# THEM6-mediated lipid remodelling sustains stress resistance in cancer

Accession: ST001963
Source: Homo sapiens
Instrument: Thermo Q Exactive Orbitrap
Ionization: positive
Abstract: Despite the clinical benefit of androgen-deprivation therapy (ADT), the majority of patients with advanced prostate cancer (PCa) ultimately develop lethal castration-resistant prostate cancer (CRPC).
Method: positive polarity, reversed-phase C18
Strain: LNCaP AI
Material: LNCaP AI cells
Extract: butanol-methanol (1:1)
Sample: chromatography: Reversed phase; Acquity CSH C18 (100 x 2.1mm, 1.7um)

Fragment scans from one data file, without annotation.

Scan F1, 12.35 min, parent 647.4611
647.4594=100 | 441.2933=9 | 278.2846=3 | 219.9627=2 | 150.0757=2 | 92.0436=1 |
117.9358=1 | 98.0186=1 | 84.9146=1 | 77.0934=1

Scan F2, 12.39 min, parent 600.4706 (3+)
404.8478=100 | 415.2541=33 | 386.8365=27 | 133.0863=17 | 177.1125=16 | 600.4719=11 |
284.8882=6 | 1346.7760=4 | 502.8218=4 | 266.8794=3 | 1111.1449=3 | 368.8252=3 |
1039.7858=3 | 164.9302=3 | 235.8022=3 | 382.8691=3 | 344.0053=2 | 207.4390=2

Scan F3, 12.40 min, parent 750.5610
88.1122=100 | 671.9271=2 | 59.0493=2 | 263.0043=2

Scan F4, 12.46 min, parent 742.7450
528.7795=100 | 546.7882=80 | 510.7715=65 | 608.7515=10 | 367.7480=10 | 459.7628=10 |
211.1277=8 | 59.0834=7 | 53.9984=6

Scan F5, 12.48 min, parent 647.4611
647.4598=100 | 441.2953=3 | 608.1493=2 | 59.0495=2

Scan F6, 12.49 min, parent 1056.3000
355.0702=100 | 299.0615=56 | 876.9462=35 | 357.0654=28 | 187.0787=28 | 434.9637=27 |
434.9008=26 | 97.9726=25 | 719.2181=24 | 590.6050=24 | 191.0093=22

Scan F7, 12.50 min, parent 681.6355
681.6335=100 | 109.1013=25 | 135.1172=20 | 81.0698=19 | 121.1013=18 | 123.1171=16 |
95.0855=16 | 163.1484=15 | 503.7326=14 | 538.7056=14 | 648.8018=13 | 410.4233=12 |
465.4512=12 | 111.9982=12 | 71.0946=11 | 58.0329=10 | 59.9053=10 | 56.0463=9

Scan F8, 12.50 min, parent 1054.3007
355.0692=100 | 299.0608=64 | 359.0294=26 | 149.0449=20 | 281.0507=18 | 295.1025=18 |
429.0906=18 | 973.3309=17 | 221.0871=16 | 844.6848=16 | 233.0217=15 | 199.2345=13

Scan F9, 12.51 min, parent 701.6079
701.6047=100 | 59.0494=11 | 408.1252=9 | 141.9341=7 | 153.0498=7 | 144.0754=6 |
66.9825=6 | 63.9157=6

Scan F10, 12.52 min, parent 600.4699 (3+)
404.8481=100 | 415.2549=35 | 386.8362=29 | 133.0856=14 | 177.1121=11 | 284.8890=5 |
164.9310=3 | 466.8073=3 | 893.9805=3 | 378.1977=3 | 600.4708=3 | 382.8681=2 |
221.1381=2 | 348.4964=2 | 487.1623=2 | 427.7908=2 | 334.2057=2 | 192.9436=2

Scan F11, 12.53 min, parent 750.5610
88.1123=100 | 310.0074=2 | 387.9613=2 | 405.9671=2 | 87.9861=2 | 99.8893=2

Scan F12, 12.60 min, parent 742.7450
528.7773=100 | 546.7913=76 | 510.7677=35 | 142.9484=11 | 125.0079=8 | 136.8725=8

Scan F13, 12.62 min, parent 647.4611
647.4592=100 | 441.2938=8 | 57.0700=2 | 191.7883=2 | 53.9245=1 | 72.8792=1

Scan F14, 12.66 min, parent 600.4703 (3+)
404.8479=100 | 415.2551=33 | 386.8377=32 | 133.0859=16 | 177.1127=5 | 600.4696=4 |
284.8893=4 | 164.9301=4 | 534.1014=3 | 492.5196=3 | 382.8690=2 | 200.7098=2 |
165.7240=2 | 218.1951=2 | 144.9961=2

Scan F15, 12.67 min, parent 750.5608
88.1122=100 | 666.7895=3 | 100.8641=2 | 85.0205=2 | 59.9591=2 | 65.9168=2

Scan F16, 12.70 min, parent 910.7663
522.7905=100 | 511.0164=97 | 458.2667=86 | 302.1935=86 | 305.1261=84 | 316.0447=81 |
710.7377=80 | 64.9714=76 | 74.9490=72 | 296.2086=72 | 106.1470=72 | 99.0783=69

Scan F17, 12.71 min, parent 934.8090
603.5347=100 | 601.5156=94 | 543.8022=35 | 553.8272=25 | 96.9761=23

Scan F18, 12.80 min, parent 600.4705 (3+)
404.8481=100 | 415.2548=35 | 386.8368=33 | 133.0862=18 | 284.8891=5 | 177.1122=5 |
600.4700=4 | 502.8238=4 | 869.9090=4 | 1589.8660=4 | 309.1909=3 | 544.0560=3 |
1011.3511=3 | 368.8268=3 | 164.9300=3 | 266.8792=3 | 208.3846=2 | 324.9960=2

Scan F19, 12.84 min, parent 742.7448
528.7787=100 | 546.7865=79 | 510.7662=63 | 408.8184=13 | 426.8292=12 | 172.9743=12 |
572.8134=11 | 610.1163=10 | 52.9224=7

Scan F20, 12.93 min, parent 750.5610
88.1122=100 | 539.0117=3 | 733.6125=3 | 384.4146=2 | 91.9471=2 | 155.0389=2 |
94.0474=2 | 90.9822=2

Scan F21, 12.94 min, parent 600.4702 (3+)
404.8480=100 | 415.2533=35 | 386.8371=34 | 133.0862=15 | 600.4712=5 | 284.8893=5 |
177.1121=5 | 1260.2980=3 | 852.0312=3 | 1132.9564=3 | 926.1335=3 | 1738.3549=3 |
1124.3654=3 | 610.7607=2 | 321.2574=2 | 306.8724=2 | 266.8783=2 | 208.5023=2

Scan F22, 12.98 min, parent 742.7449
528.7785=100 | 546.7874=63 | 510.7708=42 | 407.4309=7 | 538.1448=7 | 390.6634=7 |
562.3690=7 | 619.4289=7 | 87.9733=6 | 92.9677=6 | 55.9032=5

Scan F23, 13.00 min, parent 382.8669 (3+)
284.8891=100 | 164.9302=63 | 266.8785=44 | 262.9071=19 | 142.9481=10 | 364.8555=7 |
244.8961=6 | 346.8455=4 | 382.8660=4

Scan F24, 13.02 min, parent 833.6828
167.0706=100 | 833.6793=42 | 830.5305=24 | 765.9119=23 | 556.7849=23 | 100.1211=22 |
432.9640=21 | 87.9804=19 | 66.0537=18 | 67.0616=16

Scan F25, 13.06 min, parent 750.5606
88.1122=100 | 652.1897=3 | 399.3626=2 | 440.2422=2 | 564.4089=2 | 158.8822=2 |
205.1251=2 | 67.0122=2

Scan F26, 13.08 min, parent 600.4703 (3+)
404.8475=100 | 415.2545=30 | 386.8360=29 | 133.0855=15 | 177.1121=13 | 502.8281=10 |
284.8878=8 | 600.4713=4 | 1782.1697=4 | 368.8285=3 | 1077.4906=3 | 914.8296=3 |
1105.0948=3 | 429.5711=3 | 327.2024=3 | 164.9297=2 | 244.0314=2 | 242.7201=2

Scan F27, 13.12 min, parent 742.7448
528.7758=100 | 546.7890=64 | 510.7663=53 | 102.9975=12 | 426.8319=11 | 364.9315=10 |
131.1182=10 | 577.8726=10 | 397.9038=9

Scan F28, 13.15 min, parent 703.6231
703.6256=100 | 184.0733=16 | 179.9727=10 | 356.2124=9 | 351.6580=9 | 204.9413=9 |
208.7906=9 | 54.0163=8 | 129.8389=8

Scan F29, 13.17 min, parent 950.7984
88.1121=100 | 750.6695=5 | 650.2222=4 | 106.9292=4 | 480.8797=4 | 572.9999=3

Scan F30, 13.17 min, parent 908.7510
901.1919=100 | 464.4169=96 | 467.2299=95 | 812.4851=92 | 157.8255=88 | 197.0818=84 |
428.9679=83

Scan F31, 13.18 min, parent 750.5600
88.1122=100 | 218.9693=2 | 192.9924=2 | 81.9180=2

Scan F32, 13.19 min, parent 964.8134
102.1279=100 | 310.6858=7 | 926.7605=6 | 170.0376=6 | 916.9046=6 | 737.0663=6 |
121.9826=5 | 75.9629=4

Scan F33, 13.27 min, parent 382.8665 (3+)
284.8891=100 | 164.9302=64 | 266.8785=41 | 262.9070=17 | 142.9484=7 | 244.8960=7 |
364.8553=4 | 346.8468=4 | 382.8660=3

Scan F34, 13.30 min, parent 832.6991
166.0863=100 | 206.1175=40 | 832.7014=40 | 81.0700=16 | 154.9844=5 | 69.0703=5 |
386.0848=5 | 729.9088=4

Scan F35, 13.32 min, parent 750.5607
88.1122=100 | 637.2256=2 | 358.0158=2 | 518.3833=2

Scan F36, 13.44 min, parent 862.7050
88.1123=100 | 196.0971=73 | 862.7000=18 | 626.6863=10 | 72.9787=10

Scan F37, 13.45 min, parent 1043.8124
1043.8087=100 | 338.7086=4 | 544.1407=4 | 84.0313=4

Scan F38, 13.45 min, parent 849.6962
849.7015=100 | 244.8584=10 | 507.8111=9 | 88.9476=8

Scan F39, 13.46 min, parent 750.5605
88.1122=100 | 324.6794=2 | 429.3027=2 | 481.0920=2 | 331.0753=2 | 624.1038=2

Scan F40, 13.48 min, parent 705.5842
705.5831=100 | 658.9594=1 | 491.0107=1 | 125.0396=1 | 108.9022=1 | 61.0225=1

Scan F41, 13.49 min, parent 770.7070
88.1122=100 | 145.9310=1 | 168.8063=1 | 287.0009=1

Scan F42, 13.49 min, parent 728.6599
542.6024=100 | 299.8869=100 | 346.7156=98 | 311.8787=98 | 193.8438=97 | 176.1843=95 |
74.0289=94 | 166.8640=93 | 92.0464=91 | 51.0697=78

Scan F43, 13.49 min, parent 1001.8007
1001.7999=100 | 672.8533=5 | 215.1397=5 | 466.9303=4 | 381.7825=4 | 278.2823=4 |
226.0834=4

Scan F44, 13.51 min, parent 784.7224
102.1279=100 | 85.1013=4 | 738.6068=3 | 620.1583=2 | 388.4494=2 | 190.9795=2 |
202.1766=2

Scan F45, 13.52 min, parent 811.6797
811.6863=100 | 795.6858=16 | 384.9687=14 | 542.8558=13 | 293.7827=12 | 269.7840=12 |
58.9387=10

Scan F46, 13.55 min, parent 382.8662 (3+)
284.8891=100 | 164.9302=67 | 266.8784=47 | 262.9072=18 | 142.9483=8 | 244.8965=6 |
364.8544=4 | 346.8441=4 | 91.3746=3 | 382.8632=1

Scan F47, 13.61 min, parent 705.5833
705.5816=100 | 102.0489=9 | 657.1630=7 | 517.2336=7 | 130.9359=7 | 542.7725=7

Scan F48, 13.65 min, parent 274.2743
274.2740=100 | 102.0087=1

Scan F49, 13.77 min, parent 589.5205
589.5234=100 | 95.0856=17 | 69.0702=16 | 470.0263=15 | 121.1020=15 | 109.1015=14 |
83.0855=13 | 569.3484=12 | 534.8479=12 | 107.0680=11 | 333.0785=11 | 57.0701=10 |
97.1014=10

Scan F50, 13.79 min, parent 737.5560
737.5556=100 | 206.0342=3 | 76.1388=3 | 121.0612=3

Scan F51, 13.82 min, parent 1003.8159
1003.8154=100 | 409.8437=3 | 511.3890=3 | 613.6376=3 | 300.8704=3 | 280.0916=3

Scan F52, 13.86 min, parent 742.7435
528.7781=100 | 546.7909=61 | 510.7670=46 | 59.0495=9 | 492.7603=9 | 383.0939=8 |
233.7489=8 | 130.1156=7 | 260.0846=7 | 62.0760=7

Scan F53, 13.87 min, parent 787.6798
787.6793=100 | 184.0744=14 | 103.0995=8 | 205.9165=7 | 167.9968=6

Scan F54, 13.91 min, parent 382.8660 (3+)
284.8890=100 | 164.9302=64 | 266.8783=43 | 262.9066=18 | 346.8440=4 | 364.8540=3 |
142.9484=3 | 244.8963=3 | 365.9303=2 | 110.3172=2 | 365.8847=2 | 91.8099=2 |
252.9970=2 | 118.6651=1 | 94.7664=1 | 130.2182=1

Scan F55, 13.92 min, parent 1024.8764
313.2737=100 | 778.4365=62 | 375.0560=61 | 120.0171=40

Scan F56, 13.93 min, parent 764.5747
102.1279=100 | 669.2817=8 | 362.1111=6 | 460.6884=6 | 458.9428=6 | 242.1189=6 |
337.8512=6 | 182.1784=6 | 236.7327=6 | 430.2935=6 | 115.0845=6 | 288.9988=5

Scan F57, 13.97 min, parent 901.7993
601.5102=100 | 570.2637=90 | 891.3560=88 | 136.1514=86 | 83.0561=62

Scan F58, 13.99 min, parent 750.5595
88.1123=100 | 59.0495=3 | 318.2970=2 | 517.0999=2 | 467.8243=2 | 165.9216=2 |
328.9344=2 | 612.3962=2 | 148.8399=2

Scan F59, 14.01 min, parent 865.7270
865.7299=100 | 530.2440=12 | 744.9164=9 | 70.1023=9

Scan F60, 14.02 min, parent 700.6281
143.0163=100 | 55.0183=11 | 204.0719=6 | 115.0214=5
